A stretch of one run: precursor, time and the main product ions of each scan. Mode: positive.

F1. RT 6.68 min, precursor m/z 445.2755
445.276 -> 1.00

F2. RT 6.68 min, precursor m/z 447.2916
446.279 -> 0.58
447.290 -> 1.00

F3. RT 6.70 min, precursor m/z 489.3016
489.302 -> 1.00

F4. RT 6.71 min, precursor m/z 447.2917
446.279 -> 0.45
447.290 -> 1.00

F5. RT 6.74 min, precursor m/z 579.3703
255.210 -> 0.01
579.370 -> 1.00

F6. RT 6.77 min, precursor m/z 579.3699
255.211 -> 0.01
579.370 -> 1.00

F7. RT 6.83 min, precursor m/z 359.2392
358.228 -> 0.01
359.204 -> 0.13
359.239 -> 1.00

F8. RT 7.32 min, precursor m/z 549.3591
548.347 -> 0.16
549.360 -> 1.00

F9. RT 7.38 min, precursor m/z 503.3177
294.492 -> 0.01
503.318 -> 1.00

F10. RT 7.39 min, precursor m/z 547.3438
547.344 -> 1.00

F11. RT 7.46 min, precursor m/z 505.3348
504.321 -> 0.25
505.334 -> 1.00

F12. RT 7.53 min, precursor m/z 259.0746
105.033 -> 0.01
119.049 -> 0.01
153.018 -> 0.01
213.127 -> 0.01
213.164 -> 0.01
217.085 -> 0.01
227.070 -> 0.01
231.081 -> 0.01
231.102 -> 0.01
231.139 -> 0.01
241.086 -> 0.01
241.121 -> 0.02
241.157 -> 0.01
259.076 -> 1.00

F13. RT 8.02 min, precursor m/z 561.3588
561.359 -> 1.00

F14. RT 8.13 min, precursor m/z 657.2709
195.062 -> 0.23
281.098 -> 0.82
295.115 -> 0.58
313.125 -> 0.41
367.134 -> 1.00
381.150 -> 0.81
385.144 -> 0.29
399.161 -> 0.68
453.170 -> 0.43
467.186 -> 0.56
485.197 -> 0.52
553.224 -> 0.47
571.232 -> 0.29
657.265 -> 0.81

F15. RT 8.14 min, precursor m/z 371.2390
371.239 -> 1.00

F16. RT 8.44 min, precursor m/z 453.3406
150.183 -> 0.04
281.098 -> 0.12
313.200 -> 0.06
367.133 -> 0.08
371.239 -> 1.00

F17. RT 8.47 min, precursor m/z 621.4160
620.405 -> 0.22
621.417 -> 1.00

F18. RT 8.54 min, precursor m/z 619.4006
619.400 -> 1.00

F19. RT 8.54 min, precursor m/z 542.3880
101.059 -> 1.00

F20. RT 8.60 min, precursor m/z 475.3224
275.161 -> 0.01
475.322 -> 1.00

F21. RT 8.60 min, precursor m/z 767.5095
767.509 -> 1.00

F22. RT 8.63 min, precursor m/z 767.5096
767.509 -> 1.00

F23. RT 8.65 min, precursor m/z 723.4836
723.484 -> 1.00

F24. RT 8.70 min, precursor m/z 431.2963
235.169 -> 0.01
431.296 -> 1.00

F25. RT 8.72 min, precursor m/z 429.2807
429.281 -> 1.00

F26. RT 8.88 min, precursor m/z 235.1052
111.053 -> 0.19
151.039 -> 0.47
235.106 -> 1.00

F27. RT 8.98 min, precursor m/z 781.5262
781.525 -> 1.00

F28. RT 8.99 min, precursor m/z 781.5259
781.525 -> 1.00

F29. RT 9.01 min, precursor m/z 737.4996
737.500 -> 1.00

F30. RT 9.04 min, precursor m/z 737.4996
737.499 -> 1.00
737.613 -> 0.03
737.662 -> 0.03

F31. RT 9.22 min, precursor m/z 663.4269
663.427 -> 1.00

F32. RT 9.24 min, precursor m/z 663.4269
663.427 -> 1.00

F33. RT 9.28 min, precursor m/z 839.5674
839.566 -> 1.00

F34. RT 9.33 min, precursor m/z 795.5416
795.541 -> 1.00

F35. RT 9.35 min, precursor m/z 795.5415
795.540 -> 1.00

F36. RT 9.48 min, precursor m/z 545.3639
545.365 -> 1.00

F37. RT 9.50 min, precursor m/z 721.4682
721.469 -> 1.00

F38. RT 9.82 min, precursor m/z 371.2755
109.101 -> 0.01
371.275 -> 1.00

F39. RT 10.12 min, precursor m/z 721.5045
371.161 -> 0.01
372.163 -> 0.01
373.162 -> 0.01
721.504 -> 1.00

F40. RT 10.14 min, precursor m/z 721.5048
371.161 -> 0.02
372.164 -> 0.01
373.160 -> 0.01
721.504 -> 1.00

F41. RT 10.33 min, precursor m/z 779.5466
779.546 -> 1.00

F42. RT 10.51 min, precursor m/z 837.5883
837.588 -> 1.00

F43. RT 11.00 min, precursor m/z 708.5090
67.014 -> 0.53
98.867 -> 0.52
284.283 -> 1.00
304.175 -> 0.48

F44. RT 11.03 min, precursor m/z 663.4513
78.024 -> 0.06
84.079 -> 0.04
107.998 -> 0.04
180.901 -> 0.04
217.227 -> 0.04
238.171 -> 0.04
247.135 -> 0.04
257.795 -> 0.04
260.880 -> 0.04
536.583 -> 0.04
663.453 -> 1.00

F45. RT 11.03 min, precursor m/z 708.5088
125.153 -> 0.37
141.942 -> 0.35
229.158 -> 0.39
295.747 -> 0.44
331.039 -> 0.35
487.576 -> 0.36
495.264 -> 0.92
551.326 -> 1.00

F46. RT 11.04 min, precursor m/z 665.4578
439.203 -> 0.06
440.204 -> 0.17
441.208 -> 0.11
495.266 -> 0.11
496.268 -> 0.70
497.271 -> 1.00
552.329 -> 0.19
553.333 -> 0.48
609.396 -> 0.07
665.462 -> 0.22

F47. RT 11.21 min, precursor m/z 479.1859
191.036 -> 0.20
246.091 -> 0.12
260.106 -> 0.37
261.114 -> 0.28
274.122 -> 0.52
275.129 -> 0.23
288.137 -> 0.16
316.169 -> 0.21
341.070 -> 0.11
355.088 -> 0.09
451.164 -> 0.37
456.170 -> 0.27
474.180 -> 1.00
479.185 -> 0.17

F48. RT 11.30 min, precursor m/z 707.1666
151.038 -> 0.20
157.015 -> 0.18
208.930 -> 0.18
233.040 -> 0.19
301.200 -> 0.29
326.109 -> 0.22
355.922 -> 0.19
423.196 -> 0.23
474.668 -> 0.19
552.972 -> 0.20
576.910 -> 0.20
660.101 -> 0.20
678.366 -> 0.20
707.170 -> 1.00

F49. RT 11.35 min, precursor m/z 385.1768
384.325 -> 0.01
385.177 -> 1.00
385.290 -> 0.11

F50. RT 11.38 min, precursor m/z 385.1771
384.324 -> 0.01
385.177 -> 1.00
385.291 -> 0.13

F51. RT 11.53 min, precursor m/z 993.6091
67.049 -> 0.08
144.963 -> 0.06
251.787 -> 0.05
315.044 -> 0.06
385.174 -> 0.09
395.671 -> 0.06
481.268 -> 0.12
508.754 -> 0.06
535.316 -> 0.18
582.806 -> 0.06
681.369 -> 0.08
686.828 -> 0.06
830.903 -> 0.06
993.606 -> 1.00

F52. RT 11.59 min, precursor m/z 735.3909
93.024 -> 0.01
101.942 -> 0.01
121.164 -> 0.02
191.179 -> 0.04
245.156 -> 0.01
283.263 -> 0.03
356.376 -> 0.01
492.683 -> 0.01
547.933 -> 0.01
561.477 -> 0.01
563.915 -> 0.02
615.435 -> 0.03
721.409 -> 0.02
735.389 -> 1.00

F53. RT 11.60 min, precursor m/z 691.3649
181.083 -> 0.02
237.944 -> 0.02
322.176 -> 0.02
329.141 -> 0.02
335.221 -> 0.03
407.199 -> 0.02
460.298 -> 0.02
503.372 -> 0.03
517.209 -> 0.02
533.380 -> 0.03
534.977 -> 0.02
571.411 -> 0.03
631.445 -> 0.02
691.364 -> 1.00

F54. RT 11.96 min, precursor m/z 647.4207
79.882 -> 0.04
79.902 -> 0.04
111.938 -> 0.05
229.783 -> 0.04
245.064 -> 0.07
307.285 -> 0.05
360.172 -> 0.05
385.176 -> 0.07
423.168 -> 0.08
438.298 -> 0.04
479.232 -> 0.17
535.295 -> 0.23
591.351 -> 0.16
647.419 -> 1.00

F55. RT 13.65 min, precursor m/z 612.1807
91.057 -> 0.37
167.055 -> 0.26
239.094 -> 0.49
240.095 -> 0.17
241.091 -> 0.27
285.008 -> 0.19
299.061 -> 0.36
300.061 -> 0.16
301.058 -> 0.32
303.019 -> 0.16
355.068 -> 0.58
356.070 -> 0.34
357.067 -> 1.00
420.993 -> 0.17

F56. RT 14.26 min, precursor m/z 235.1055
111.053 -> 0.19
131.974 -> 0.03
151.038 -> 0.49
175.111 -> 0.02
211.929 -> 0.02
217.085 -> 0.02
217.159 -> 0.05
226.893 -> 0.03
235.106 -> 1.00

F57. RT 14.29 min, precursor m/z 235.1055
111.053 -> 0.19
113.963 -> 0.03
131.974 -> 0.03
151.038 -> 0.50
175.112 -> 0.02
175.148 -> 0.02
211.927 -> 0.03
217.122 -> 0.03
217.158 -> 0.04
226.893 -> 0.03
235.106 -> 1.00

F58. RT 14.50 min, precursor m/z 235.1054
111.053 -> 0.18
151.038 -> 0.48
159.116 -> 0.02
175.111 -> 0.03
175.147 -> 0.02
217.086 -> 0.02
217.120 -> 0.02
217.158 -> 0.04
235.106 -> 1.00

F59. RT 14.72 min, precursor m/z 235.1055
111.053 -> 0.18
151.038 -> 0.49
159.117 -> 0.02
175.112 -> 0.02
217.121 -> 0.02
217.158 -> 0.03
235.106 -> 1.00

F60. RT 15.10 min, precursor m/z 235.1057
111.053 -> 0.17
151.038 -> 0.49
217.085 -> 0.03
217.122 -> 0.03
217.158 -> 0.04
235.106 -> 1.00

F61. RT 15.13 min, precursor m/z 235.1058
111.053 -> 0.19
151.038 -> 0.49
161.095 -> 0.02
175.075 -> 0.03
179.106 -> 0.02
189.090 -> 0.02
189.162 -> 0.02
193.121 -> 0.02
217.121 -> 0.02
217.158 -> 0.05
235.106 -> 1.00

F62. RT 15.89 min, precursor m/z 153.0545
79.054 -> 0.03
93.069 -> 0.05
97.064 -> 0.04
107.049 -> 0.05
107.085 -> 0.06
109.065 -> 0.07
111.043 -> 0.13
111.080 -> 0.09
125.059 -> 0.28
125.095 -> 0.06
135.043 -> 0.11
135.080 -> 0.09
135.116 -> 0.04
153.056 -> 1.00

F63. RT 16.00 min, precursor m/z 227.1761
100.111 -> 0.60
209.164 -> 0.43
227.175 -> 1.00

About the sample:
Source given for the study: environmental samples
MS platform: LTQ Orbitrap Elite
Material: sea spray aerosol on filter
Title: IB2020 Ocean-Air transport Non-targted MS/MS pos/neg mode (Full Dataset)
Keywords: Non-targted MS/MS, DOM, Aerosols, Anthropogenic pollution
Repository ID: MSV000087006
